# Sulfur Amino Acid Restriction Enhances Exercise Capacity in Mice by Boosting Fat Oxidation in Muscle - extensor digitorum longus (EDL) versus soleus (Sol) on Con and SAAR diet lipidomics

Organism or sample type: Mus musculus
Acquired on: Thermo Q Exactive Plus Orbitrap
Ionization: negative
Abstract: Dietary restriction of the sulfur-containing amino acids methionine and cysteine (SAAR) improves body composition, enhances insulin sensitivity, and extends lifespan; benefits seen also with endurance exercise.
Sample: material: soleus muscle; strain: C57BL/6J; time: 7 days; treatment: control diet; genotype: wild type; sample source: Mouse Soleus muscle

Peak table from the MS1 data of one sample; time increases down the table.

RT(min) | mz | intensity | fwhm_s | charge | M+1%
11.63 | 315.833 | 2.1e4 | 17 | - | -
11.63 | 343.176 | 1.5e4 | 10 | - | -
11.63 | 325.275 | 1.3e4 | 11 | - | -
11.66 | 705.962 | 2.4e4 | 57 | - | -
11.66 | 707.959 | 1.9e4 | 21 | - | -
11.66 | 209.082 | 1.7e4 | 11 | - | -
11.68 | 806.534 | 4.8e4 | 9 | 1 | 39
11.68 | 379.083 | 2.3e4 | 46 | - | -
11.68 | 413.156 | 2.1e4 | 29 | - | -
11.68 | 409.369 | 1.5e4 | 6 | - | -
11.68 | 222.842 | 1.5e4 | 16 | - | -
11.68 | 880.571 | 1.5e4 | 10 | - | -
11.70 | 691.963 | 3.5e4 | 29 | - | -
11.70 | 251.166 | 1.7e4 | 20 | - | -
11.70 | 415.197 | 1.3e4 | 9 | - | -
11.73 | 761.926 | 3.0e4 | 13 | - | -
11.73 | 337.311 | 2.5e4 | 19 | - | -
11.73 | 383.168 | 2.3e4 | 27 | - | -
11.73 | 734.310 | 1.7e4 | 9 | - | -
11.73 | 461.239 | 1.6e4 | 23 | - | -
11.75 | 843.593 | 5.1e4 | 61 | - | -
11.75 | 297.869 | 4.2e4 | 60 | - | -
11.75 | 876.597 | 4.2e4 | 10 | 1 | 41
11.75 | 760.299 | 3.5e4 | 16 | - | -
11.75 | 202.903 | 3.4e4 | 60 | - | -
11.75 | 763.272 | 2.9e4 | 11 | - | -
11.75 | 983.033 | 2.7e4 | 10 | - | -
11.75 | 681.980 | 2.1e4 | 57 | - | -
11.75 | 923.632 | 2.1e4 | 57 | - | -
11.75 | 264.853 | 1.7e4 | 13 | - | -
11.78 | 301.863 | 1.8e4 | 16 | - | -
11.78 | 463.012 | 1.4e4 | 11 | - | -
11.80 | 701.334 | 1.9e4 | 17 | - | -
11.80 | 347.151 | 1.7e4 | 13 | - | -
11.82 | 654.303 | 6.7e4 | 9 | - | -
11.82 | 411.158 | 5.6e4 | 108 | - | -
11.82 | 267.144 | 2.6e4 | 63 | - | -
11.82 | 220.147 | 2.4e4 | 21 | - | -
11.82 | 269.838 | 2.1e4 | 20 | - | -
11.85 | 295.264 | 1.6e5 | 17 | 1 | 24
